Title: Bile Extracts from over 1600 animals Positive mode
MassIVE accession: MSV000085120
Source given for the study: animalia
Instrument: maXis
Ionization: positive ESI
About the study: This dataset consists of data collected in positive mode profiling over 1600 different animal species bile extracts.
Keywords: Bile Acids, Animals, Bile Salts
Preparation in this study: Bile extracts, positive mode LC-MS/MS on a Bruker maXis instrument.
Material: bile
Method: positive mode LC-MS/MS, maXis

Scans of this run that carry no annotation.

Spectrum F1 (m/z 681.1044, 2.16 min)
477.9753(113),
478.9395(57),
540.0103(126),
621.8966(77),
622.0233(999),
622.9612(64),
623.0076(97),
623.0521(125),
624.0357(53)

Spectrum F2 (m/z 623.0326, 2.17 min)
289.9453(79),
331.9544(112),
351.9576(85),
393.9700(234),
413.9774(155),
415.9725(135),
455.9856(191),
457.9832(75),
475.9946(228),
477.9851(386),
540.0063(999),
541.0105(110),
558.0173(337),
623.0306(848)

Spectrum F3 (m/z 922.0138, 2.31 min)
175.0213(46),
301.1382(66),
790.9739(54),
883.3529(64),
922.0005(999)

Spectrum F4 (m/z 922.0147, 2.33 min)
677.9883(36),
678.9170(45),
799.5638(35),
922.0226(999)

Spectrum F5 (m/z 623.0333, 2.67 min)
289.9459(83),
331.9527(126),
351.9594(89),
393.9702(252),
413.9764(145),
415.9720(147),
455.9860(221),
457.9835(83),
475.9930(214),
477.9879(401),
540.0042(999),
541.0091(117),
558.0175(357),
623.0312(963)

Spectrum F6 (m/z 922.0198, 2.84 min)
155.0900(48),
246.1874(54),
247.1132(51),
252.0603(118),
258.1143(49),
261.0891(55),
293.0949(51),
433.3141(48),
500.1808(62),
579.2132(54),
922.0176(999)

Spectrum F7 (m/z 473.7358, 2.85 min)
127.0643(105),
127.0863(850),
155.0804(999),
158.0935(148),
175.1187(296),
183.1461(238),
213.0885(160),
215.1399(106),
229.1172(100),
271.1723(151),
288.1999(519),
289.2027(130),
328.1014(89),
417.2489(107)

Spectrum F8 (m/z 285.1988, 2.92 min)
95.0570(59),
123.0930(60),
124.0993(92),
138.1151(72),
151.1183(164),
152.1288(170),
167.1205(83),
169.0789(73),
197.1291(78),
207.1832(266),
221.1658(120),
221.1991(999),
222.2045(204),
267.2120(67)

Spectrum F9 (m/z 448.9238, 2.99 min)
136.0759(999),
158.0878(147),
175.1149(495),
201.1236(250),
213.1620(120),
235.1453(355),
253.1614(124),
257.1592(164),
272.1408(115),
274.1850(665),
369.2583(248),
385.2261(210),
403.2305(160),
412.3028(227)

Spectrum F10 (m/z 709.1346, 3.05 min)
169.1038(25),
213.0883(22),
224.1029(30),
244.1332(35),
393.9690(23),
477.9834(21),
505.2597(21),
523.2129(32),
540.0016(102),
621.7909(25),
621.9257(82),
622.0319(999),
623.0276(185),
624.0427(22)

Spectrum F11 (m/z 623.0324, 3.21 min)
269.9375(54),
289.9444(63),
331.9514(124),
351.9599(65),
393.9704(245),
413.9776(128),
415.9731(132),
455.9862(202),
475.9952(202),
477.9882(377),
540.0065(990),
541.0132(107),
558.0168(336),
623.0340(999)

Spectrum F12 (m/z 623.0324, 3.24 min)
289.9449(71),
331.9550(111),
351.9622(97),
393.9686(235),
413.9766(157),
415.9710(121),
455.9852(188),
457.9843(73),
475.9944(215),
477.9900(366),
540.0083(999),
541.0090(119),
558.0203(334),
623.0307(961)

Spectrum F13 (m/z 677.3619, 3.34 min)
110.0695(143),
119.0814(216),
136.0770(133),
169.1331(236),
186.0841(136),
202.1155(111),
230.1147(999),
254.1539(180),
310.1653(171),
326.1673(127),
343.1992(809),
344.1989(245),
456.2781(157),
645.3294(151)

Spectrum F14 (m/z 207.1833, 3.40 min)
95.0525(104),
96.0658(83),
105.0696(115),
106.0623(77),
121.0880(73),
135.0880(75),
136.1143(340),
137.0688(71),
137.1077(800),
151.1245(70),
176.1443(134),
189.1427(82),
205.1681(134),
207.1841(999)

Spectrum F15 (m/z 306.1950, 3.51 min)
104.0448(24),
121.0642(41),
160.0816(21),
195.1120(23),
196.1191(20),
221.2051(19),
233.2021(70),
234.1329(23),
236.1174(999),
237.1184(192),
238.1198(18),
261.0842(20),
279.0861(24),
306.1948(525)

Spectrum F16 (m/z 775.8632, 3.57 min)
120.0847(309),
165.1022(308),
214.1492(119),
243.1330(141),
248.1387(126),
259.1084(124),
276.0665(76),
276.1325(999),
277.1409(131),
389.2202(177),
390.2257(71),
425.2082(59),
518.2173(65),
668.3118(89)

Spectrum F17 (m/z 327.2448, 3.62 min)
149.1177(48),
152.0656(65),
153.0697(52),
159.1004(54),
179.1521(83),
193.1698(185),
207.1808(171),
227.0871(53),
233.0340(78),
240.0419(46),
240.0662(47),
251.0429(75),
263.2472(999),
264.2520(116)

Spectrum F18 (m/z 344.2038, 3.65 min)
183.0570(23),
183.1029(999),
184.0752(24),
184.1079(119),
185.1102(23),
204.1068(23),
210.1336(27),
224.1456(109),
227.1490(27),
257.2070(29),
266.1737(30),
283.2057(32),
327.0722(50),
342.2099(41)

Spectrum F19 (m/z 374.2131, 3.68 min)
198.0869(54),
199.0989(999),
200.0976(96),
201.1049(54),
209.1040(91),
240.1349(80),
254.1544(110),
268.1677(885),
269.1713(351),
270.1768(71),
296.1982(165),
310.2146(610),
311.2209(159),
313.2264(88)

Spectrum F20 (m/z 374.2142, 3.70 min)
105.0705(40),
199.0998(999),
200.1006(176),
213.1184(43),
226.1240(53),
240.1358(33),
254.1503(78),
268.1703(436),
269.1721(175),
270.1827(45),
296.1997(53),
310.1536(42),
310.2156(266),
311.2104(34)

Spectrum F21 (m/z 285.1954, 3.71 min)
105.0694(52),
121.0666(72),
178.1509(49),
200.1072(60),
214.0905(45),
215.0699(40),
215.1198(943),
216.1196(63),
224.1441(82),
244.0869(42),
253.1726(48),
283.1958(48),
283.2310(45),
285.1942(999)

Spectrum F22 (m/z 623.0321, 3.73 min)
287.9460(72),
289.9417(81),
331.9509(116),
351.9596(72),
393.9706(253),
413.9774(153),
415.9674(168),
455.9860(224),
475.9930(245),
477.9890(402),
540.0064(999),
541.0120(117),
558.0175(328),
623.0333(881)

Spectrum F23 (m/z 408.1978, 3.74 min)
121.0657(121),
170.0629(102),
182.0936(162),
183.0992(79),
199.1011(264),
210.1237(102),
302.1498(999),
303.1499(278),
304.1620(140),
330.1842(129),
331.1904(78),
344.1985(643),
345.2028(236),
408.2039(110)

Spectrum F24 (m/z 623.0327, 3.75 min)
289.9424(64),
331.9538(119),
351.9606(106),
393.9690(205),
413.9802(145),
415.9700(145),
455.9868(237),
457.9851(91),
475.9926(244),
477.9887(394),
540.0055(999),
541.0101(116),
558.0174(298),
623.0316(939)

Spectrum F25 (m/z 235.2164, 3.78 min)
118.0336(18),
123.0868(58),
146.0593(15),
149.0929(21),
150.0940(19),
150.1150(62),
165.1006(36),
165.1381(971),
166.1392(113),
182.0870(16),
206.1218(27),
220.1894(15),
221.0681(16),
235.2166(999)

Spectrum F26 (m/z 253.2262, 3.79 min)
110.0587(393),
124.0781(741),
151.1249(999),
168.0819(636),
180.1373(498),
184.0868(438),
194.1565(396),
199.1164(471),
209.1011(393),
209.1991(621),
236.1419(860),
236.1983(890),
237.1535(456),
237.2009(640)

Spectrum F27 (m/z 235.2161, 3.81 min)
103.0580(16),
121.0643(27),
123.0705(23),
123.0927(53),
124.0936(16),
149.1029(27),
150.1178(46),
162.0607(15),
165.1366(476),
166.1448(41),
185.1160(16),
219.1902(17),
220.1896(18),
235.2160(999)

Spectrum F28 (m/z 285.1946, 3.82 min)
121.0669(32),
123.0784(29),
124.0715(36),
198.0874(25),
199.1856(29),
214.0956(28),
215.0669(27),
215.1186(373),
216.1116(63),
226.1184(29),
227.1178(39),
228.1226(61),
231.1611(28),
285.1952(999)

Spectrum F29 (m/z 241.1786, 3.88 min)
109.0928(28),
119.0430(32),
129.0673(31),
137.0601(90),
153.1023(29),
165.0148(31),
170.0955(999),
171.0538(35),
171.0978(224),
172.0841(46),
178.1257(28),
184.0778(42),
184.1048(145),
198.1001(79)

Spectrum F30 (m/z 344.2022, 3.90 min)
182.0964(172),
224.1452(24),
238.1586(999),
239.1638(246),
240.0786(34),
240.1643(48),
266.1919(86),
280.2038(226),
281.2117(230),
282.2164(35),
310.1548(47),
313.2013(33),
327.0733(42),
342.1802(30)
